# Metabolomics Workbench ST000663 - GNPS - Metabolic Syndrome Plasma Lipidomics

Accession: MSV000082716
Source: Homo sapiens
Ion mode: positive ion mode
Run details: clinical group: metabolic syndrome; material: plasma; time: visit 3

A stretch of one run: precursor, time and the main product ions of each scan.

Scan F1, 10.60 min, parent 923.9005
Major (>33%): 88.1142 89.1182 | Moderate (8-33%): 313.2702 577.5264 602.6068 641.4298 650.5301 667.4691 | Minor (<8%): 313.2427

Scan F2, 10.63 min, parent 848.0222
Major (>33%): 548.4698 549.4854 576.5018 602.5198 760.5662 | Moderate (8-33%): 184.0747 311.2556 550.4684 550.4941 573.5020 574.4827 575.4960 576.5309 760.5977

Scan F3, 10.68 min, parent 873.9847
Major (>33%): 574.4936 574.5853 575.5006 576.5041 600.5052 856.7390 | Moderate (8-33%): 252.2649 369.3494 573.4774 577.5134 578.5142 599.4953 602.5098 602.5369 786.5781 786.6046 856.7807 856.8386

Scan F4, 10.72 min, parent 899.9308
Major (>33%): 599.4996 600.5004 600.6024 601.5187 602.5165 882.7724 | Moderate (8-33%): 287.2362 576.5049 578.5314 602.5372 626.5161 812.5923 882.6928 882.8498

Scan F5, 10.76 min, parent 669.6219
Major (>33%): 370.3535 371.3572 372.3634 669.6207 | Moderate (8-33%): 369.3513 | Minor (<8%): 148.1199 161.1343 175.1458 176.1497 243.2120 244.2158

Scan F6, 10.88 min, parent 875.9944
Major (>33%): 575.4965 576.5052 577.5164 578.5192 601.5213 602.5184 | Moderate (8-33%): 604.5243 858.7459 | Minor (<8%): 600.6225 604.5547 872.9853

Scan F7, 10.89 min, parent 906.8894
Major (>33%): 604.5359 605.5413 606.5505 607.5545 | Moderate (8-33%): 603.5327 608.5664 609.5696 633.5710 | Minor (<8%): 577.5135 578.5197 579.5228 632.5673 889.8057

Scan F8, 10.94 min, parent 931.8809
Major (>33%): 602.5160 604.5320 629.5444 630.5480 631.5608 632.5633 634.5790 | Moderate (8-33%): 576.5035 601.5145 603.5297 605.5446 606.5494 608.5653 633.5757 657.5732 658.5809 914.8180 | Minor (<8%): 607.5613

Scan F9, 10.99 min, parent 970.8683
Major (>33%): 671.5967 970.8714 | Moderate (8-33%): 673.6128 953.8328 | Minor (<8%): 319.2613 601.5139 601.5438 675.6000 863.5831 875.6086 905.6296 935.6752

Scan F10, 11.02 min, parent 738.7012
Major (>33%): 88.1125 | Moderate (8-33%): 369.3472 721.5771 | Minor (<8%): 348.3174

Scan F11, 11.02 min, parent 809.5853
Major (>33%): 369.3520 749.5654 809.5742 | Moderate (8-33%): 184.0735 321.2047 | Minor (<8%): 161.1353 233.2228 339.2250 399.2424

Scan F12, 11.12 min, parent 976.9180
Major (>33%): 976.9169 | Moderate (8-33%): 88.1133 | Minor (<8%): 575.4969 603.5375 605.5427 606.5593 631.5699 631.6125 633.5786 635.5984 659.5660 659.5969

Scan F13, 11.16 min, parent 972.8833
Major (>33%): 972.8858 | Moderate (8-33%): 601.5159 603.5328 673.6052 675.6237 | Minor (<8%): 575.5032 577.5170 602.5163 671.5922 699.6140 955.8721

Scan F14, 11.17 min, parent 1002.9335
Major (>33%): 1002.9310 | Moderate (8-33%): 88.1137 | Minor (<8%): 421.2409 577.5226 661.6115 943.7516 985.7553

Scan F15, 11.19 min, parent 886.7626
Major (>33%): 886.7664 | Moderate (8-33%): 165.0912 429.3671 | Minor (<8%): 429.3399 429.3824 429.3969 458.3865 458.4052 575.4943 577.5156 587.5163 785.5765 869.7466

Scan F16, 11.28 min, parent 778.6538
Major (>33%): 743.6183 778.6513 | Moderate (8-33%): 221.0490 237.0434 479.3052 491.3367 713.5977 725.6011 731.5800 760.6455 761.6217 | Minor (<8%): 371.0991 473.3408 507.3219 743.6642 761.6740

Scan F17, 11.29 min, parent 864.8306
Major (>33%): 565.5504 591.5674 864.8309 | Moderate (8-33%): 563.5370 577.5187 579.5332 847.7965 | Minor (<8%): 593.5787 647.6168 847.8234

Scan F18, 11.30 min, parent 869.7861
Major (>33%): 869.7858 | Moderate (8-33%): 782.5670 | Minor (<8%): 184.0697 369.3421 369.3665 571.4675 749.5829 782.6208 804.4827 811.5845 811.6168 852.6051

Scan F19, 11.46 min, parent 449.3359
Major (>33%): 59.0638 449.3317 | Moderate (8-33%): 102.1277 388.9190 | Minor (<8%): 137.0746 301.1317

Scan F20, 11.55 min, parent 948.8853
Major (>33%): 649.5938 948.8815 | Moderate (8-33%): 651.6003 675.6272 | Minor (<8%): 369.3491 549.4810 577.5187 579.5342 603.5163 605.5425 647.5746 650.6123 663.6196 674.6415 677.6472 879.7404

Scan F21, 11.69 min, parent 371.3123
Major (>33%): 88.1108 266.9819 268.9665 268.9839 | Moderate (8-33%): 103.1326 123.0805 129.0538 162.9295 166.9510 251.0576 258.1523 266.9702 269.0334 354.2156

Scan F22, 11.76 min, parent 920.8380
Major (>33%): 623.5717 647.6276 920.8434 | Moderate (8-33%): 369.3507 551.5058 577.5156 619.5926 621.6090 647.5615 860.5925 903.8404 | Minor (<8%): 367.3343 575.4980 621.5672 625.5080 835.6612 855.6855 903.7538

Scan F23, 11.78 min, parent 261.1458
Major (>33%): 98.9774 201.0274 | Moderate (8-33%): 99.9748 140.9877 158.9963 159.0324 159.9034 201.0534 | Minor (<8%): 140.0007

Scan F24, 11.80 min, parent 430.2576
Major (>33%): 88.1123 256.9655 | Moderate (8-33%): 163.1103 165.0875 165.0981 281.9337 283.0070 384.3420 | Minor (<8%): 369.9532

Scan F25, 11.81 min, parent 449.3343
Major (>33%): 59.0619 449.3398 | Moderate (8-33%): 389.0129 | Minor (<8%): 232.8014 302.9212 318.9971 345.0231

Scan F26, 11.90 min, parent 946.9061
Major (>33%): 647.6298 649.6472 673.6447 946.9017 | Moderate (8-33%): 575.5039 603.5328 645.6104 675.6577 929.8854 | Minor (<8%): 88.1130 369.3517 577.5107

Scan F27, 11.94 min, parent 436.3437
Major (>33%): 149.0237 271.9738 289.9865 391.2849 419.3112 436.3378 | Moderate (8-33%): 88.1139 102.1287 167.0299 213.9319 229.9276 263.0520 279.1572 350.0364 376.0218 401.2352 419.3277 | Minor (<8%): 375.9465

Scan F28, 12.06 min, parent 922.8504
Major (>33%): 623.5724 649.5886 922.8448 | Minor (<8%): 367.3383 369.3497 515.4052 577.5128 601.5187 625.5115 651.5958 905.7632

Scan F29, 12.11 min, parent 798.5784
Major (>33%): 391.2832 | Moderate (8-33%): 149.0231 279.1559 798.5771 | Minor (<8%): 167.0341 261.1447 408.3111

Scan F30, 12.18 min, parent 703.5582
Major (>33%): 703.5588 | Moderate (8-33%): 615.4698 685.5466 | Minor (<8%): 184.0737 247.1249 317.2056 335.2184 355.0674 356.0685 371.1033 372.1023 429.0890 430.0897 446.1191 563.4388 599.4343 614.4534 686.5603

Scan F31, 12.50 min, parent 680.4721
Major (>33%): 607.3862 663.4506 | Moderate (8-33%): 495.2652 551.3219 | Minor (<8%): 439.1961 680.4791

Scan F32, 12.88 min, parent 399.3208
Major (>33%): 338.9667 399.3227 | Moderate (8-33%): 256.9644 339.1575 356.9718 381.3113 | Minor (<8%): 88.1133 173.0968 274.9726 299.1623 356.9869

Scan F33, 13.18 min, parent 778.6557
Major (>33%): 743.6163 778.6540 | Moderate (8-33%): 221.0471 237.0423 473.3275 491.3381 761.6274 | Minor (<8%): 507.3339 725.6060 731.5835

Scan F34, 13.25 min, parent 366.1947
Major (>33%): 88.1132 279.0928 | Moderate (8-33%): 201.0454 366.1923

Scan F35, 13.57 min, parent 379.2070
Major (>33%): 149.0253 214.9522 258.9677 275.0105 | Moderate (8-33%): 232.9638 256.9628 257.0090 260.9787 274.9810 276.9751 319.0032 | Minor (<8%): 98.9766 172.9374 172.9462 198.9573 300.8754 300.8925

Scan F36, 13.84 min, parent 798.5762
Major (>33%): 391.2831 | Moderate (8-33%): 149.0228 279.1588 798.5850 | Minor (<8%): 167.0337 261.1491

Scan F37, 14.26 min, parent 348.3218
Major (>33%): 295.2264 331.2456 348.3244 | Moderate (8-33%): 113.0609 185.1170 202.0005 276.8957 277.2144 294.9056 313.2361 313.2733 331.0037 331.2797 | Minor (<8%): 95.0869 139.1118 183.9880 239.2372 244.0477

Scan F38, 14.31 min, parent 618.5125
Major (>33%): 618.5112 | Moderate (8-33%): 88.1132 228.2659 413.2649 577.3301 | Minor (<8%): 102.1267

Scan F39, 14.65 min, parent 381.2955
Major (>33%): 381.2956 | Moderate (8-33%): 102.1286 260.9553 280.0972 | Minor (<8%): 88.1136 98.9758 103.1315 172.9465 202.0441 214.9511 276.9923 278.9634 278.9858 279.0902 320.9521 321.0080 321.2122 364.1984

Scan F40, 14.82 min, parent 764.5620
Major (>33%): 764.5667 | Moderate (8-33%): 102.1282 579.5316 | Minor (<8%): 623.4993

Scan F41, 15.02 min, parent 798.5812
Major (>33%): 391.2824 | Moderate (8-33%): 149.0227 279.1584 798.5829 | Minor (<8%): 167.0323

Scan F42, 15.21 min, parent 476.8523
Major (>33%): 459.2775 | Moderate (8-33%): 88.1130 133.0882 177.1147 | Minor (<8%): 89.0616 441.3194

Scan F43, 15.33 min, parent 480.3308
Major (>33%): 88.1134 | Moderate (8-33%): 89.1161 480.3286 | Minor (<8%): 102.1292 223.0611 281.0471 297.0809 372.9704 463.1285

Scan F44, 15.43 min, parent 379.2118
Major (>33%): 149.0247 214.9539 258.9628 | Moderate (8-33%): 172.9441 232.9581 256.9630 275.0101 276.9737 298.0093 300.8831 318.9287 319.0043 337.0125 | Minor (<8%): 257.0043 292.9541 318.9640

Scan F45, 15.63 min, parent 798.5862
Major (>33%): 391.2832 | Moderate (8-33%): 149.0229 279.1574 798.5848 | Minor (<8%): 167.0338

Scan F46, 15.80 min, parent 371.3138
Major (>33%): 268.9766 | Moderate (8-33%): 59.0630 129.0541 166.9515 266.9761 371.3157 | Minor (<8%): 88.1137 184.9618 194.9576 267.0041 268.2625 354.2111

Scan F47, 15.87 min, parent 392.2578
Major (>33%): 149.0228 150.0266 | Moderate (8-33%): 167.0335 | Minor (<8%): 168.0368 280.1630

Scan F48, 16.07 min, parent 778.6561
Major (>33%): 743.6177 778.6536 | Moderate (8-33%): 221.0471 237.0415 473.3265 491.3382 761.6277 | Minor (<8%): 461.2915 731.5856

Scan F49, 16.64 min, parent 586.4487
Major (>33%): 413.2639 586.4439 | Moderate (8-33%): 195.0357 569.4062 | Minor (<8%): 196.0386 569.4311

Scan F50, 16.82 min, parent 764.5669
Major (>33%): 764.5672 | Moderate (8-33%): 102.1281 579.5297 | Minor (<8%): 623.5124

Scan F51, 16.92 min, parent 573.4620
Major (>33%): 573.4632 | Moderate (8-33%): 59.0631 | Minor (<8%): 88.1143 182.1910 183.1946 253.9824 261.1157 413.2581 415.2724 471.1921 513.1403 513.2739

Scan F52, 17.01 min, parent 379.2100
Major (>33%): 214.9532 | Moderate (8-33%): 149.0210 172.9410 232.9643 256.9640 256.9993 258.9512 258.9672 274.9968 300.8887 318.9644 318.9966 379.2082 | Minor (<8%): 196.9417 274.9663 276.9204 276.9521 276.9712

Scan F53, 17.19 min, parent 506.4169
Major (>33%): 88.1135 116.1438 | Moderate (8-33%): 506.4139 | Minor (<8%): 102.1289

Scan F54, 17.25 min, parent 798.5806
Major (>33%): 391.2829 | Moderate (8-33%): 149.0230 279.1591 798.5740 | Minor (<8%): 167.0333

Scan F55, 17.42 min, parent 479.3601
Major (>33%): 88.1132 | Moderate (8-33%): 89.1165

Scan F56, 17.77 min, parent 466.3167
Major (>33%): 88.1129 449.1146 | Moderate (8-33%): 405.9201 405.9883 433.0842 466.3172 | Minor (<8%): 362.0257

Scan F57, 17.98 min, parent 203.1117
Major (>33%): 82.9990 101.0089 119.0182 143.0547 | Moderate (8-33%): 142.9262 143.0167 161.0295 161.0639 203.1118 | Minor (<8%): 111.0103 125.0245 168.1014 173.1072

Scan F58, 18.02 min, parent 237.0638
Major (>33%): 98.9758 158.9966 | Moderate (8-33%): 116.9677 159.0312 177.0066 195.0377 219.0508 | Minor (<8%): 54.9870 116.9853 159.0605 219.0179

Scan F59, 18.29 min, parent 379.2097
Major (>33%): 214.9536 | Moderate (8-33%): 149.0224 172.9427 232.9624 256.9627 257.0023 258.9425 258.9592 274.9732 275.0103 276.9551 318.9994 | Minor (<8%): 154.9305 196.9415 276.9902 290.9382 318.9783

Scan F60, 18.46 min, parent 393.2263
Major (>33%): 149.0237 272.9461 374.9356 393.2241 | Moderate (8-33%): 71.0888 115.0789 150.0252 151.0294 216.9499 228.9101 270.9798 279.1592 332.9461 332.9933 333.0711 333.1441 374.9681 376.2293
